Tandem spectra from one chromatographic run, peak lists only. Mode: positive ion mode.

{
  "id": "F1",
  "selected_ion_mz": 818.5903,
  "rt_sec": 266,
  "ms2": {"184.073": 11, "635.461": 3, "759.454": 5, "762.420": 1, "800.580": 17, "818.588": 100}
}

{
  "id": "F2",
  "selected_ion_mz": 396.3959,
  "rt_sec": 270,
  "ms2": {"59.063": 100, "338.343": 13, "379.218": 5, "396.394": 80}
}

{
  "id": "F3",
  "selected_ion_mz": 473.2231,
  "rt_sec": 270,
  "ms2": {"147.020": 11, "147.117": 4, "165.030": 4, "210.991": 3, "229.002": 4, "305.035": 5, "361.096": 11, "417.159": 100, "473.221": 43}
}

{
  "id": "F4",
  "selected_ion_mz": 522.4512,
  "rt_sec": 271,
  "ms2": {"59.072": 7, "88.111": 78, "132.112": 3, "132.137": 100, "184.077": 76, "416.281": 6, "487.367": 71, "487.384": 13, "522.452": 82}
}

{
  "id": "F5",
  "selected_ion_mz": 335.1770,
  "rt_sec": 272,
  "ms2": {"57.075": 10, "142.079": 1, "155.078": 6, "159.080": 10, "167.082": 3, "185.130": 3, "193.039": 15, "200.121": 3, "205.042": 3, "213.160": 19, "215.144": 20, "223.059": 12, "241.161": 5, "243.176": 24, "256.966": 4, "269.178": 7, "271.204": 35, "279.095": 6, "279.113": 36, "283.146": 15, "335.179": 100}
}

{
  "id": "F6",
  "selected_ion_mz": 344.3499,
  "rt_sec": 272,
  "ms2": {"98.984": 8, "152.059": 3, "153.071": 2, "174.990": 6, "215.024": 3, "228.093": 4, "250.997": 5, "251.045": 2, "327.005": 12, "327.078": 86, "327.199": 7, "344.351": 100}
}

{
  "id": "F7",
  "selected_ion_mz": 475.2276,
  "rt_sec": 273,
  "ms2": {"117.009": 3, "147.019": 7, "147.119": 5, "148.025": 2, "165.033": 2, "215.145": 4, "307.039": 3, "335.165": 4, "335.185": 5, "361.094": 4, "362.102": 6, "363.104": 8, "417.157": 20, "418.164": 21, "419.166": 100, "475.229": 57}
}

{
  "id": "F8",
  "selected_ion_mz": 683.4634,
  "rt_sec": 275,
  "ms2": {"59.064": 5, "272.211": 2, "510.182": 3, "511.187": 9, "565.243": 2, "567.257": 10, "621.315": 3, "622.317": 10, "622.352": 2, "623.317": 79, "683.462": 100}
}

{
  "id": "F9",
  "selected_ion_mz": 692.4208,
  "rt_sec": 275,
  "ms2": {"88.115": 8, "581.240": 9, "605.307": 23, "632.177": 12, "692.415": 100}
}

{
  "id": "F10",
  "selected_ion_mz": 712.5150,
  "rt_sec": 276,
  "ms2": {"88.115": 21, "89.107": 1, "89.123": 5, "512.448": 3, "621.310": 7, "643.291": 4, "644.289": 2, "653.435": 4, "694.342": 6, "694.370": 20, "712.508": 100}
}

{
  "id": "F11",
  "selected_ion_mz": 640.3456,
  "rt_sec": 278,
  "ms2": {"223.052": 2, "280.118": 2, "336.181": 3, "337.183": 3, "454.126": 4, "455.128": 5, "510.189": 12, "511.191": 23, "566.250": 6, "567.254": 22, "622.311": 4, "623.315": 100, "640.343": 17}
}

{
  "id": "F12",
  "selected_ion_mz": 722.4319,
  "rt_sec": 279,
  "ms2": {"102.128": 20, "453.123": 2, "509.183": 8, "565.248": 6, "621.310": 100, "722.423": 86}
}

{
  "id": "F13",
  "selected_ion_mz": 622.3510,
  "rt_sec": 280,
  "ms2": {"215.143": 4, "216.146": 4, "223.052": 20, "224.056": 10, "241.063": 3, "271.206": 8, "272.210": 12, "279.115": 15, "280.119": 13, "297.125": 2, "335.178": 11, "336.182": 16, "397.061": 5, "398.065": 5, "433.155": 4, "434.158": 5, "453.123": 17, "454.127": 29, "509.186": 36, "510.189": 100, "565.248": 11, "566.252": 74}
}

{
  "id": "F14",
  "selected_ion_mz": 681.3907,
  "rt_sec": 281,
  "ms2": {"223.051": 4, "271.206": 4, "279.114": 5, "335.177": 7, "453.123": 8, "509.185": 30, "565.247": 25, "621.309": 100, "622.315": 2}
}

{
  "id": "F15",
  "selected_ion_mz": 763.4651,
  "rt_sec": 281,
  "ms2": {"142.138": 3, "143.082": 4, "143.117": 32, "143.155": 100, "184.073": 3, "616.177": 4, "621.312": 7, "622.494": 10, "643.293": 10, "643.314": 5, "703.306": 42, "721.347": 2, "721.394": 7, "722.257": 3}
}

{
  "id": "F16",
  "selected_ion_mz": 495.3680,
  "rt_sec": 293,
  "ms2": {"125.059": 11, "153.054": 26, "157.051": 2, "169.052": 4, "375.324": 2, "413.262": 16, "419.350": 100, "435.353": 4, "478.333": 2, "495.369": 67}
}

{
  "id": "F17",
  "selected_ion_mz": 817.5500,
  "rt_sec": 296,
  "ms2": {"163.112": 4, "179.107": 15, "184.073": 2, "203.142": 1, "219.174": 26, "235.168": 1, "308.125": 3, "318.184": 1, "346.181": 1, "364.187": 4, "470.229": 10, "508.273": 1, "526.289": 7, "576.271": 4, "582.351": 8, "632.334": 12, "670.387": 1, "688.395": 25, "744.456": 13, "800.521": 20, "817.545": 100}
}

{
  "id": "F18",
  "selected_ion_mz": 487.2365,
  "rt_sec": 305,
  "ms2": {"117.016": 2, "147.023": 12, "147.119": 6, "159.023": 3, "165.038": 6, "210.995": 6, "225.074": 4, "229.002": 10, "361.092": 23, "417.156": 100, "487.234": 52}
}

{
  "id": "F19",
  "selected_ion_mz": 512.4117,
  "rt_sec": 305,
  "ms2": {"89.062": 4, "133.086": 8, "177.114": 7, "205.117": 3, "327.203": 47, "363.330": 2, "375.317": 4, "379.368": 3, "381.334": 7, "399.330": 1, "421.376": 10, "435.356": 10, "449.347": 8, "495.344": 2, "495.374": 12, "495.445": 4, "512.410": 100}
}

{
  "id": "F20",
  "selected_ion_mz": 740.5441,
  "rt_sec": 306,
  "ms2": {"88.113": 6, "201.169": 1, "243.206": 1, "266.281": 1, "267.207": 1, "267.227": 1, "285.224": 1, "359.254": 10, "364.260": 4, "557.473": 2, "557.497": 1, "581.496": 4, "681.466": 8, "722.509": 27, "722.558": 2, "723.398": 1, "738.206": 1, "740.542": 100}
}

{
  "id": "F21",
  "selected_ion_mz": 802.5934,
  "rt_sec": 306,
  "ms2": {"184.073": 19, "784.578": 100}
}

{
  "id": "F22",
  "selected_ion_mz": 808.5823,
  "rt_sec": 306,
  "ms2": {"184.073": 24, "623.503": 28, "749.511": 2, "790.573": 81, "808.580": 100}
}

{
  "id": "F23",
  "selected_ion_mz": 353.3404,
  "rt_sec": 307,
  "ms2": {"69.072": 92, "198.121": 24, "211.149": 38, "236.202": 80, "254.210": 14, "270.107": 64, "280.099": 100, "285.266": 15}
}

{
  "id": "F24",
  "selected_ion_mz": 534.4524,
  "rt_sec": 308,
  "ms2": {"88.114": 43, "102.130": 100, "149.018": 14, "369.003": 56, "397.043": 23, "397.054": 69, "439.119": 49, "439.138": 55, "534.451": 67}
}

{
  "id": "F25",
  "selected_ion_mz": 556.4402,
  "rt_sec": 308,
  "ms2": {"89.057": 3, "89.068": 1, "133.087": 12, "177.114": 9, "185.074": 3, "221.134": 2, "265.170": 7, "283.168": 2, "327.207": 3, "371.232": 33, "539.408": 2, "556.438": 100}
}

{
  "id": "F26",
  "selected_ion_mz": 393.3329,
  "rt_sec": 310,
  "ms2": {"57.070": 7, "72.087": 5, "149.023": 79, "150.027": 82, "150.093": 2, "151.028": 59, "162.945": 2, "167.036": 8, "168.027": 17, "169.048": 2, "184.074": 6, "262.145": 5, "281.167": 9, "310.187": 5, "363.223": 5, "393.332": 100}
}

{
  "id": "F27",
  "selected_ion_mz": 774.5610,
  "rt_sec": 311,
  "ms2": {"184.073": 14, "417.184": 1, "445.237": 1, "591.438": 5, "591.461": 1, "625.391": 1, "655.411": 1, "698.509": 1, "715.443": 5, "715.478": 1, "756.514": 1, "756.558": 11, "756.619": 1, "774.553": 100}
}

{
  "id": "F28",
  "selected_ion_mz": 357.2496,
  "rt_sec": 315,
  "ms2": {"59.065": 10, "79.056": 6, "162.946": 21, "236.232": 41, "237.010": 31, "297.027": 23, "348.242": 100}
}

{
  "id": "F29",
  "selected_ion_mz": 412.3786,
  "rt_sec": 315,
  "ms2": {"55.058": 1, "57.075": 8, "88.114": 5, "100.111": 13, "156.131": 2, "156.140": 14, "297.285": 16, "395.380": 15, "395.394": 6, "412.377": 100}
}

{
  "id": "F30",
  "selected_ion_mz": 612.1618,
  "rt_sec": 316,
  "ms2": {"73.050": 3, "191.000": 2, "207.029": 12, "223.064": 32, "248.987": 3, "266.995": 8, "281.049": 79, "297.083": 56, "297.103": 2, "299.058": 7, "355.070": 84, "355.105": 3, "355.127": 4, "371.086": 16, "373.083": 6, "400.977": 2, "428.989": 5, "457.039": 5, "487.049": 7, "595.130": 19, "612.161": 100}
}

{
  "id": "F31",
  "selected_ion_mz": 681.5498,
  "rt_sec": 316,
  "ms2": {"59.064": 1, "468.476": 3, "474.489": 1, "492.488": 1, "498.488": 12, "509.170": 1, "621.282": 1, "621.320": 3, "621.415": 1, "622.349": 1, "622.475": 26, "681.549": 100}
}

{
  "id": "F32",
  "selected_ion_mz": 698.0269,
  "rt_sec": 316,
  "ms2": {"146.983": 3, "474.469": 2, "514.461": 60, "515.461": 32, "638.452": 100, "639.455": 57, "698.028": 12}
}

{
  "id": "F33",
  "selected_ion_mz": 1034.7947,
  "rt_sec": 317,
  "ms2": {"414.267": 3, "514.450": 6, "638.460": 19, "643.312": 3, "643.344": 5, "644.335": 20, "697.526": 100, "698.518": 10, "848.604": 3, "1034.801": 47}
}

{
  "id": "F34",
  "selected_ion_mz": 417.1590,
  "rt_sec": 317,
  "ms2": {"143.089": 3, "147.121": 7, "162.945": 3, "213.170": 3, "223.047": 6, "229.000": 7, "271.199": 5, "279.115": 9, "335.179": 10, "348.240": 3, "357.746": 14, "361.090": 32, "417.155": 100}
}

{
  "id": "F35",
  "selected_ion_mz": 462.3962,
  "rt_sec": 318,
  "ms2": {"88.112": 5, "123.113": 3, "147.065": 3, "163.063": 4, "165.095": 4, "166.084": 11, "177.086": 3, "203.106": 4, "295.290": 3, "295.305": 5, "325.036": 3, "341.019": 14, "343.052": 7, "427.302": 6, "427.340": 4, "427.362": 17, "429.081": 6, "444.383": 24, "445.117": 19, "445.365": 44, "462.392": 100}
}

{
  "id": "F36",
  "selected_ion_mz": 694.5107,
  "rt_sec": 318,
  "ms2": {"74.098": 10, "219.173": 8, "220.181": 6, "327.288": 3, "448.786": 5, "474.477": 3, "492.473": 3, "579.533": 100, "583.242": 3, "621.346": 82, "649.341": 3, "654.422": 3, "664.983": 5, "677.451": 3}
}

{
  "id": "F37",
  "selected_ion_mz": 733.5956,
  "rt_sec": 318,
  "ms2": {"125.002": 2, "184.073": 61, "465.352": 4, "548.333": 2, "571.513": 2, "621.347": 4, "673.448": 2, "675.544": 100, "715.564": 2}
}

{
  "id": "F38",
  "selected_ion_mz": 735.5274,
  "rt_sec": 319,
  "ms2": {"59.064": 1, "115.078": 1, "115.083": 1, "184.076": 9, "282.280": 7, "282.296": 1, "339.277": 2, "429.378": 1, "431.381": 2, "459.783": 3, "552.471": 12, "610.255": 3, "610.281": 2, "616.183": 9, "617.167": 12, "617.196": 1, "622.367": 1, "675.252": 1, "676.435": 2, "676.460": 5, "676.470": 1, "676.547": 2, "677.528": 1, "677.554": 18, "697.537": 6, "705.510": 4, "705.990": 2, "735.536": 100}
}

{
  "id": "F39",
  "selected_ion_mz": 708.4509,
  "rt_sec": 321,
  "ms2": {"88.114": 11, "184.063": 1, "495.497": 1, "524.509": 1, "525.506": 3, "593.525": 1, "621.345": 8, "621.393": 1, "622.330": 1, "649.497": 4, "649.517": 1, "678.488": 1, "708.445": 100}
}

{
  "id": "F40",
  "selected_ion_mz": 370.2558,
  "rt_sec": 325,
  "ms2": {"69.072": 5, "79.057": 6, "118.927": 3, "136.934": 5, "162.946": 18, "222.019": 7, "262.257": 25, "264.267": 7, "325.276": 8, "353.267": 20, "361.252": 32, "370.258": 100}
}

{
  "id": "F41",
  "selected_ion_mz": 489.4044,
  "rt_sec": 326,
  "ms2": {"59.064": 26, "160.984": 1, "233.146": 2, "429.373": 7, "472.355": 4, "489.404": 100}
}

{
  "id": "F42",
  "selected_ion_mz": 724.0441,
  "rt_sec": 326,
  "ms2": {"500.477": 5, "501.485": 2, "540.475": 81, "541.477": 48, "664.463": 100, "665.469": 71, "724.043": 25}
}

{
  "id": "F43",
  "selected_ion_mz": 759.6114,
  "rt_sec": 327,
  "ms2": {"184.073": 25, "683.559": 3, "701.558": 100, "759.609": 17}
}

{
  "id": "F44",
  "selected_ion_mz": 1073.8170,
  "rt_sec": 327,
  "ms2": {"540.477": 8, "664.468": 22, "723.541": 100, "724.542": 5, "1073.816": 63}
}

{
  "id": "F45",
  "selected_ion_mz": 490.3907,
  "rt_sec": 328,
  "ms2": {"83.086": 6, "100.114": 60, "149.098": 5, "165.094": 19, "473.125": 6, "490.387": 100}
}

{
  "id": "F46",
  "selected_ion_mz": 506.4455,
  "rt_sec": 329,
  "ms2": {"59.063": 100, "60.067": 16, "60.085": 40, "74.100": 13, "88.115": 75, "116.144": 17, "163.142": 20, "165.085": 23, "429.368": 80, "430.365": 11, "448.365": 43}
}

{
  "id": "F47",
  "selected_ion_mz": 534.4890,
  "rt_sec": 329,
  "ms2": {"88.077": 13, "88.115": 100, "223.131": 6, "397.043": 12, "411.088": 2, "439.134": 9, "517.238": 5, "534.496": 37}
}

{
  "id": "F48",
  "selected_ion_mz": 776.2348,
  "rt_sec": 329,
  "ms2": {"147.066": 1, "149.047": 1, "184.074": 1, "221.083": 1, "223.065": 5, "266.997": 7, "281.049": 17, "281.079": 1, "297.082": 6, "315.095": 1, "341.017": 14, "355.070": 37, "371.100": 37, "389.116": 2, "415.036": 3, "429.086": 19, "445.119": 19, "503.105": 15, "519.137": 4, "593.456": 1, "616.163": 1, "617.163": 1, "664.462": 1, "666.487": 1, "701.551": 2, "723.536": 3, "741.194": 19, "776.230": 100}
}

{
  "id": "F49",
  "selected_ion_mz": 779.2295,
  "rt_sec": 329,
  "ms2": {"184.074": 7, "223.063": 4, "281.050": 6, "283.052": 5, "341.016": 5, "342.017": 4, "343.018": 8, "355.066": 9, "356.065": 9, "357.064": 15, "358.066": 8, "371.097": 8, "372.102": 13, "373.095": 4, "374.098": 4, "429.090": 4, "430.086": 9, "431.078": 4, "446.120": 5, "447.121": 6, "448.116": 9, "504.111": 5, "506.110": 4, "723.548": 8, "724.527": 5, "724.549": 4, "744.194": 11, "779.231": 100}
}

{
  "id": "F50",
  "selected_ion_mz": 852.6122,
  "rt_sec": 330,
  "ms2": {"184.072": 19, "793.525": 2, "834.597": 87, "852.604": 100}
}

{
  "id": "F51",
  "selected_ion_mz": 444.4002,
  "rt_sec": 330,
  "ms2": {"57.074": 5, "59.064": 4, "102.125": 3, "121.102": 14, "131.087": 3, "139.111": 16, "165.094": 3, "185.118": 95, "203.125": 7, "297.243": 10, "299.164": 9, "315.188": 3, "315.246": 4, "315.255": 11, "399.258": 7, "427.260": 2, "427.305": 8, "427.379": 100}
}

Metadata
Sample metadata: run type: pooled QC; method: positive mode
Study: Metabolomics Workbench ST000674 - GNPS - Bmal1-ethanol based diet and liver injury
